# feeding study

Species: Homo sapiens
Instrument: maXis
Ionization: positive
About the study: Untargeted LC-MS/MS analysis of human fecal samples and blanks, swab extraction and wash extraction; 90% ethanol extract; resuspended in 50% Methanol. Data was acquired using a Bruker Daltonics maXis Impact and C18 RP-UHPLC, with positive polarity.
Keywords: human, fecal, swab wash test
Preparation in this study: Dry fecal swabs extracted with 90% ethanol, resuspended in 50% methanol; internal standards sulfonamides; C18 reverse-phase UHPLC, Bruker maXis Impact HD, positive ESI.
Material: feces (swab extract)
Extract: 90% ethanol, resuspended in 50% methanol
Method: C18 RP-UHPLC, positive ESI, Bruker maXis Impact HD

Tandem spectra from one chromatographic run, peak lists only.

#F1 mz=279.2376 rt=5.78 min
{"mzs": [67.055, 79.056, 81.071, 91.056, 93.072, 95.087, 105.073, 107.087, 109.104, 119.087, 121.103, 123.081, 131.089, 133.104, 135.120, 147.120, 173.135, 279.240],
 "intensities": [32, 31, 73, 30, 40, 100, 20, 33, 27, 24, 30, 17, 23, 36, 34, 36, 14, 26]}

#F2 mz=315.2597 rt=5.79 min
{"mzs": [67.055, 81.071, 91.056, 93.072, 95.088, 105.071, 107.087, 109.103, 119.087, 121.103, 131.088, 133.104, 135.119, 137.136, 147.119, 149.136, 161.135, 279.238],
 "intensities": [19, 62, 20, 26, 100, 27, 37, 43, 21, 23, 25, 39, 33, 18, 45, 29, 18, 27]}

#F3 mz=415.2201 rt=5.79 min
{"mzs": [91.056, 93.071, 95.087, 100.078, 107.088, 109.103, 117.073, 119.087, 120.091, 121.103, 123.084, 123.119, 135.083, 135.120, 159.119, 161.137, 209.080, 223.103],
 "intensities": [6, 4, 5, 6, 10, 4, 7, 100, 9, 9, 4, 4, 14, 4, 6, 4, 5, 6]}

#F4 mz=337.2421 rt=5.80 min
{"mzs": [93.072, 95.088, 97.065, 119.086, 123.082, 138.064, 147.122, 149.135, 159.121, 163.039, 209.080, 247.137, 279.129, 281.105, 317.222, 335.191, 335.225, 337.242],
 "intensities": [6, 4, 8, 5, 19, 5, 4, 4, 7, 4, 5, 4, 6, 5, 4, 12, 8, 100]}

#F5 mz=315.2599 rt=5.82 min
{"mzs": [81.071, 95.088, 105.073, 107.088, 109.103, 113.099, 119.087, 121.103, 123.084, 123.119, 133.104, 135.119, 145.103, 147.120, 149.135, 159.120, 161.135, 279.238],
 "intensities": [90, 100, 29, 52, 67, 27, 36, 42, 31, 30, 48, 46, 32, 34, 26, 26, 31, 48]}

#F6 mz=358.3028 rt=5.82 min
{"mzs": [85.030, 86.033, 95.087, 97.067, 99.045, 109.103, 119.087, 121.104, 123.044, 123.083, 125.059, 133.104, 135.119, 144.106, 197.193, 215.204, 299.231, 358.303],
 "intensities": [100, 4, 3, 9, 4, 6, 4, 4, 5, 8, 3, 5, 3, 12, 11, 3, 17, 40]}

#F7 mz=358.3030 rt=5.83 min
{"mzs": [85.030, 95.087, 97.067, 109.105, 113.061, 121.103, 123.082, 135.119, 144.103, 145.105, 147.120, 149.135, 161.135, 197.194, 201.169, 299.230, 300.234, 358.304],
 "intensities": [100, 7, 6, 8, 4, 4, 10, 7, 12, 9, 4, 5, 7, 10, 4, 14, 4, 34]}

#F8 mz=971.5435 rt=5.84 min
{"mzs": [97.068, 123.084, 137.061, 141.020, 159.032, 169.086, 203.184, 217.201, 253.111, 371.218, 405.363, 406.361, 423.371, 424.376, 469.379, 470.386, 581.392, 599.407],
 "intensities": [7, 6, 6, 14, 8, 7, 8, 11, 6, 11, 23, 11, 100, 25, 23, 7, 12, 10]}

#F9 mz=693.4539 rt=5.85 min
{"mzs": [123.045, 137.061, 197.084, 337.242, 351.184, 353.207, 357.288, 358.288, 359.228, 367.178, 371.216, 379.182, 381.163, 381.195, 383.175, 621.433, 622.436, 693.455],
 "intensities": [1, 1, 2, 4, 1, 1, 2, 1, 1, 1, 1, 2, 1, 2, 1, 12, 5, 100]}

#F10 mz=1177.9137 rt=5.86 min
{"mzs": [339.277, 357.288, 358.291, 359.294, 375.299, 376.302, 393.309, 785.611],
 "intensities": [4, 100, 27, 3, 13, 3, 2, 3]}

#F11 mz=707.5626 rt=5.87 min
{"mzs": [109.103, 121.104, 123.119, 137.135, 147.120, 171.106, 185.122, 195.142, 243.217, 261.228, 277.220, 279.239, 280.242, 295.234, 297.249, 298.253, 357.288, 358.294],
 "intensities": [4, 4, 5, 5, 4, 6, 4, 4, 5, 12, 4, 100, 20, 8, 20, 4, 29, 6]}

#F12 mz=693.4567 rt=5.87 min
{"mzs": [97.066, 99.046, 113.063, 123.045, 123.084, 157.089, 165.094, 177.093, 181.091, 209.083, 279.236, 335.228, 337.243, 357.288, 358.291, 621.435, 622.437, 693.456],
 "intensities": [1, 1, 1, 1, 1, 1, 1, 1, 1, 1, 1, 1, 1, 5, 1, 11, 5, 100]}

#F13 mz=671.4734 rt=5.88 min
{"mzs": [103.078, 115.078, 117.093, 123.044, 123.082, 131.073, 132.076, 137.062, 175.136, 181.089, 189.116, 209.083, 237.113, 279.160, 281.144, 283.123, 309.137, 357.287],
 "intensities": [15, 5, 11, 10, 6, 100, 6, 6, 6, 9, 6, 9, 6, 5, 7, 7, 5, 14]}

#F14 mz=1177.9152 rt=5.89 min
{"mzs": [339.277, 357.288, 358.291, 359.295, 375.299, 376.303],
 "intensities": [3, 100, 26, 3, 10, 3]}

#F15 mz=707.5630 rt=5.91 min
{"mzs": [109.104, 121.103, 123.044, 135.118, 155.110, 181.087, 185.121, 193.088, 237.117, 261.229, 279.239, 280.243, 281.253, 295.234, 297.249, 299.263, 357.289, 358.291],
 "intensities": [9, 10, 19, 8, 8, 10, 10, 9, 8, 14, 100, 18, 12, 14, 18, 13, 54, 9]}

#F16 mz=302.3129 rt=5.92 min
{"mzs": [70.067, 88.078, 95.088, 97.065, 102.094, 106.087, 107.088, 121.104, 123.084, 123.117, 137.102, 139.010, 159.120, 180.106, 258.289, 284.302, 285.305, 302.313],
 "intensities": [3, 7, 3, 3, 7, 11, 4, 2, 6, 2, 3, 3, 2, 5, 3, 17, 3, 100]}

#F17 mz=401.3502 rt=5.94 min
{"mzs": [95.088, 107.088, 109.104, 115.090, 116.074, 121.103, 133.103, 135.120, 147.119, 149.136, 159.119, 161.136, 175.153, 189.169, 201.170, 203.185, 215.185, 401.352],
 "intensities": [54, 47, 45, 100, 53, 38, 41, 67, 62, 45, 35, 61, 44, 40, 54, 40, 56, 84]}

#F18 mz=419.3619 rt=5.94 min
{"mzs": [95.087, 107.088, 121.104, 123.120, 133.104, 135.120, 145.104, 147.121, 149.136, 159.120, 161.135, 163.152, 175.152, 189.167, 201.169, 215.185, 383.345, 401.352],
 "intensities": [44, 47, 57, 31, 35, 67, 33, 54, 42, 31, 74, 47, 42, 42, 41, 57, 42, 100]}

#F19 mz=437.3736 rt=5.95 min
{"mzs": [95.088, 107.087, 109.103, 121.103, 135.119, 147.120, 149.135, 161.137, 163.152, 175.152, 189.168, 201.169, 215.185, 243.216, 257.232, 383.339, 401.351, 402.353],
 "intensities": [20, 21, 21, 19, 24, 22, 30, 32, 18, 25, 25, 31, 25, 18, 22, 16, 100, 32]}

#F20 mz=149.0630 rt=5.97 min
{"mzs": [77.040, 78.044, 81.035, 95.051, 105.036, 105.074, 106.040, 149.062],
 "intensities": [35, 3, 2, 6, 100, 2, 6, 17]}

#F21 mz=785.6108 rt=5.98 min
{"mzs": [161.135, 181.129, 207.142, 215.183, 221.159, 275.210, 337.111, 337.263, 338.266, 339.276, 355.272, 356.275, 357.288, 358.291, 359.295, 373.282, 374.287, 375.296],
 "intensities": [2, 3, 3, 3, 2, 4, 4, 17, 6, 5, 45, 14, 100, 25, 3, 16, 6, 3]}

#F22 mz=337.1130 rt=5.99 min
{"mzs": [93.073, 109.068, 119.090, 121.065, 121.103, 123.083, 133.103, 137.101, 139.009, 145.103, 147.120, 149.101, 151.078, 157.107, 159.120, 209.081, 335.193, 337.113],
 "intensities": [5, 8, 7, 6, 5, 11, 8, 7, 6, 5, 5, 7, 16, 5, 8, 6, 8, 100]}

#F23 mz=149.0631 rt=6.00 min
{"mzs": [77.040, 78.043, 95.051, 105.036, 106.040, 149.063],
 "intensities": [33, 3, 19, 100, 15, 12]}

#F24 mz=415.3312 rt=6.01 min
{"mzs": [95.088, 105.072, 107.088, 119.089, 133.105, 145.105, 147.120, 159.121, 173.136, 199.153, 213.169, 227.186, 241.201, 254.209, 255.217, 289.224, 397.320, 398.324],
 "intensities": [11, 11, 12, 10, 13, 22, 11, 23, 12, 15, 24, 24, 13, 13, 20, 11, 100, 28]}

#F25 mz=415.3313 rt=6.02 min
{"mzs": [95.087, 105.072, 107.087, 119.088, 133.104, 145.104, 147.120, 159.121, 161.136, 173.136, 185.137, 199.154, 213.170, 227.186, 254.209, 255.217, 397.320, 398.325],
 "intensities": [12, 12, 12, 11, 11, 27, 14, 23, 10, 12, 11, 16, 24, 19, 12, 17, 100, 27]}

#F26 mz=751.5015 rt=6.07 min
{"mzs": [123.046, 123.084, 137.098, 169.090, 173.025, 181.089, 195.107, 197.083, 205.088, 209.085, 211.100, 223.101, 239.131, 339.155, 399.374, 679.479, 680.479, 751.500],
 "intensities": [3, 2, 2, 1, 3, 2, 1, 2, 1, 2, 2, 3, 1, 1, 1, 7, 2, 100]}

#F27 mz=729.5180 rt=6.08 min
{"mzs": [97.066, 103.078, 123.045, 123.082, 131.073, 132.076, 137.060, 175.138, 177.095, 181.087, 195.107, 197.083, 209.084, 253.112, 255.127, 329.168, 369.197, 385.193],
 "intensities": [9, 18, 17, 9, 100, 14, 10, 8, 7, 10, 9, 10, 11, 9, 10, 8, 10, 8]}

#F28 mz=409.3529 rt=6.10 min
{"mzs": [84.083, 85.085, 97.068, 107.087, 109.104, 111.045, 121.104, 123.044, 123.120, 129.104, 130.089, 131.093, 147.116, 163.077, 237.115, 346.320, 407.211, 409.351],
 "intensities": [100, 7, 3, 5, 5, 3, 4, 5, 4, 6, 56, 5, 23, 3, 3, 9, 3, 20]}

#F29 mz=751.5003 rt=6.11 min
{"mzs": [113.063, 123.044, 137.062, 179.110, 193.088, 209.085, 211.097, 299.266, 309.178, 329.167, 381.197, 391.254, 395.210, 409.346, 437.223, 679.478, 680.485, 751.502],
 "intensities": [1, 3, 1, 1, 1, 1, 1, 1, 1, 1, 1, 1, 1, 1, 1, 8, 3, 100]}

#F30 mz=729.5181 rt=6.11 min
{"mzs": [103.078, 113.062, 117.095, 123.044, 131.074, 132.077, 175.138, 181.090, 189.118, 197.083, 207.104, 209.083, 237.118, 251.133, 339.254, 373.237, 413.191, 415.207],
 "intensities": [16, 8, 6, 15, 100, 7, 8, 6, 10, 7, 6, 9, 7, 6, 6, 7, 9, 8]}
